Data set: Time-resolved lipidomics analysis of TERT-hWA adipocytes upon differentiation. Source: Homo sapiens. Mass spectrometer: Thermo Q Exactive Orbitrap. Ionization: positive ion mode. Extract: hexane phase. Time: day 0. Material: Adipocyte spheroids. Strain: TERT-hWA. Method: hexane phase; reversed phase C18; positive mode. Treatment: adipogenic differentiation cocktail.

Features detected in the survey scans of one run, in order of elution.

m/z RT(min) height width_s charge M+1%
428.200 4.83 4.1e4 88 - -
350.218 4.83 4.1e4 86 - -
312.253 4.83 3.6e4 51 - -
336.239 4.83 3.3e4 21 - -
328.248 4.83 3.3e4 16 - -
688.764 4.83 3.2e4 53 - -
265.180 4.83 2.9e4 19 - -
832.637 4.88 8.9e4 16 - -
339.326 4.88 7.9e4 80 - -
764.499 4.88 5.0e4 13 - -
314.306 4.88 3.4e4 43 - -
306.192 4.88 3.1e4 56 - -
371.258 4.92 1.7e5 11 - -
788.610 4.92 1.4e5 13 - -
477.299 4.92 6.8e4 11 - -
450.380 4.92 5.9e4 59 - -
462.147 4.92 3.6e4 35 - -
360.239 4.92 3.6e4 53 - -
479.385 4.92 3.6e4 19 - -
735.466 4.96 5.4e4 24 - -
361.332 4.96 5.4e4 16 - -
373.070 4.96 4.0e4 206 - -
907.351 5.01 2.2e5 11 - -
356.280 5.01 1.6e5 78 - -
744.584 5.01 1.3e5 11 - -
386.327 5.01 8.4e4 19 - -
730.511 5.01 5.5e4 19 - -
466.411 5.01 5.0e4 64 - -
493.351 5.05 9.1e4 27 - -
488.395 5.05 7.4e4 27 - -
766.779 5.05 3.4e4 75 - -
424.283 5.10 2.2e5 13 1 30
700.558 5.10 1.1e5 13 - -
406.352 5.10 7.0e4 99 - -
927.503 5.10 5.3e4 40 1 67
516.426 5.10 4.4e4 21 - -
725.522 5.10 4.3e4 11 - -
430.409 5.10 3.9e4 64 - -
340.394 5.14 1.5e5 27 - -
798.587 5.14 1.0e5 13 - -
465.298 5.14 7.4e4 11 - -
703.509 5.14 4.9e4 24 - -
385.351 5.14 4.1e4 75 - -
399.251 5.19 1.2e5 21 - -
656.532 5.19 1.2e5 14 - -
366.242 5.19 7.1e4 11 - -
359.254 5.19 6.1e4 482 - -
367.282 5.19 4.6e4 14 - -
286.202 5.19 3.9e4 94 - -
474.359 5.23 1.7e5 11 - -
355.227 5.23 1.5e5 14 - -
365.267 5.23 1.2e5 16 - -
444.324 5.23 1.2e5 24 - -
494.830 5.23 1.1e5 568 - -
399.267 5.23 6.8e4 32 - -
659.483 5.23 6.5e4 21 2 68
681.496 5.23 6.4e4 30 - -
343.285 5.23 5.9e4 40 - -
593.945 5.23 5.5e4 40 - -
436.303 5.23 3.3e4 24 - -
267.121 5.23 3.0e4 22 - -
339.288 5.28 1.8e5 21 - -
612.505 5.28 1.1e5 11 - -
694.833 5.28 4.6e4 51 - -
818.781 5.28 4.0e4 67 - -
518.406 5.28 3.8e4 11 - -
293.173 5.28 3.5e4 16 - -
656.227 5.32 2.0e5 16 1 59
379.282 5.32 8.6e4 32 - -
357.300 5.32 8.3e4 38 - -
398.400 5.32 7.0e4 67 - -
637.469 5.32 6.8e4 45 2 73
276.217 5.32 3.4e4 27 - -
362.327 5.37 5.6e4 86 - -
382.332 5.37 5.5e4 24 - -
403.362 5.37 4.5e4 43 - -
338.797 5.37 3.5e4 24 - -
337.313 5.37 3.0e4 35 - -
568.479 5.41 1.5e5 11 - -
593.443 5.41 1.0e5 35 - -
488.374 5.41 9.3e4 22 - -
615.456 5.41 7.7e4 24 2 80
265.217 5.41 4.4e4 89 - -
269.175 5.41 4.1e4 139 - -
563.822 5.41 3.4e4 27 - -
776.807 5.41 3.2e4 13 - -
310.311 5.45 1.9e5 24 - -
329.353 5.45 8.8e4 8 - -
311.147 5.45 4.2e4 38 - -
262.253 5.45 3.6e4 271 - -
413.304 5.50 1.9e5 19 - -
524.453 5.50 1.4e5 11 - -
464.394 5.50 3.8e4 32 - -
549.417 5.55 1.2e5 22 - -
552.789 5.55 6.4e4 439 - -
292.864 5.55 6.2e4 624 - -
332.840 5.55 5.0e4 514 - -
258.170 5.55 3.7e4 51 - -
462.147 5.55 3.6e4 22 - -
480.426 5.59 1.8e5 16 - -
375.347 5.59 1.1e5 22 - -
468.816 5.59 7.8e4 375 - -
502.411 5.59 4.2e4 62 - -
299.258 5.59 3.2e4 41 - -
481.255 5.64 2.1e5 14 - -
527.404 5.64 1.3e5 14 2 49
630.806 5.64 7.1e4 396 - -
353.342 5.64 6.7e4 65 - -
393.377 5.64 6.3e4 32 - -
458.473 5.64 5.3e4 22 - -
691.418 5.64 4.9e4 22 - -
272.222 5.64 4.9e4 394 - -
486.798 5.64 4.5e4 97 - -
251.164 5.64 4.0e4 54 - -
641.838 5.64 3.8e4 48 - -
871.562 5.68 1.4e5 16 1 85
426.842 5.68 1.4e5 488 - -
436.303 5.68 1.1e5 14 - -
449.339 5.68 9.3e4 16 - -
416.813 5.68 7.8e4 426 - -
512.359 5.68 7.3e4 11 - -
536.804 5.68 6.8e4 450 - -
444.288 5.68 6.2e4 88 - -
672.778 5.68 5.4e4 321 - -
461.364 5.68 5.3e4 32 - -
498.829 5.68 4.7e4 16 - -
321.206 5.68 4.7e4 40 - -
284.186 5.68 4.6e4 394 - -
708.820 5.68 4.4e4 51 - -
300.181 5.68 4.1e4 22 - -
330.228 5.68 3.7e4 27 - -
359.859 5.68 3.6e4 59 - -
591.401 5.73 1.9e5 51 - -
436.400 5.73 1.9e5 16 - -
524.395 5.73 1.0e5 16 - -
331.226 5.73 9.8e4 19 - -
538.801 5.73 6.1e4 367 - -
474.380 5.73 5.7e4 57 - -
364.306 5.73 4.6e4 30 - -
251.127 5.73 4.3e4 91 - -
253.216 5.73 4.0e4 11 - -
319.285 5.73 3.7e4 62 - -
402.825 5.77 7.1e4 659 - -
412.416 5.77 6.8e4 73 - -
484.801 5.77 6.7e4 496 - -
276.120 5.77 4.8e4 399 - -
360.239 5.77 4.7e4 131 - -
364.234 5.77 4.6e4 396 - -
418.810 5.77 4.6e4 391 - -
505.391 5.77 4.5e4 24 - -
338.797 5.77 4.0e4 30 - -
301.237 5.82 1.7e5 8 - -
851.593 5.82 1.4e5 11 - -
441.336 5.82 1.2e5 8 - -
316.249 5.82 3.9e4 134 - -
479.336 5.82 3.8e4 43 - -
400.828 5.86 7.3e4 528 - -
401.342 5.91 2.2e5 11 - -
405.301 5.91 1.7e5 32 1 30
420.369 5.91 1.1e5 67 - -
546.408 5.91 1.1e5 54 1 38
532.393 5.91 9.9e4 51 1 34
562.818 5.91 8.4e4 442 - -
331.321 5.91 6.7e4 32 - -
592.403 5.91 5.2e4 35 - -
461.309 5.91 4.0e4 46 - -
310.223 5.91 3.8e4 246 - -
567.322 5.95 1.6e5 54 1 39
427.283 5.95 1.3e5 24 - -
298.311 5.95 5.7e4 43 - -
337.235 5.95 3.7e4 32 - -
740.766 5.95 3.6e4 67 - -
514.876 5.95 3.6e4 16 - -
484.380 6.00 1.6e5 8 - -
513.418 6.00 7.8e4 35 - -
583.296 6.00 4.7e4 29 - -
293.196 6.00 3.4e4 11 - -
377.327 6.00 3.4e4 48 - -
538.146 6.04 2.2e5 37 1 49
519.361 6.04 1.6e5 51 - -
358.854 6.04 1.5e5 525 - -
522.312 6.04 7.2e4 45 - -
491.349 6.04 5.5e4 40 - -
371.101 6.04 4.8e4 67 - -
376.342 6.04 4.1e4 56 - -
507.369 6.04 3.7e4 62 - -
497.259 6.08 1.9e5 45 1 31
478.411 6.08 7.8e4 54 - -
376.379 6.08 5.8e4 19 - -
360.851 6.08 5.6e4 523 - -
955.571 6.13 9.9e4 11 - -
518.377 6.13 8.5e4 51 - -
450.322 6.13 5.0e4 289 - -
367.358 6.13 4.7e4 78 - -
536.453 6.13 3.3e4 27 - -
399.178 6.13 2.9e4 24 - -
349.061 6.13 2.8e4 11 - -
490.346 6.18 1.0e5 51 - -
318.228 6.18 5.4e4 300 - -
520.364 6.18 5.3e4 51 - -
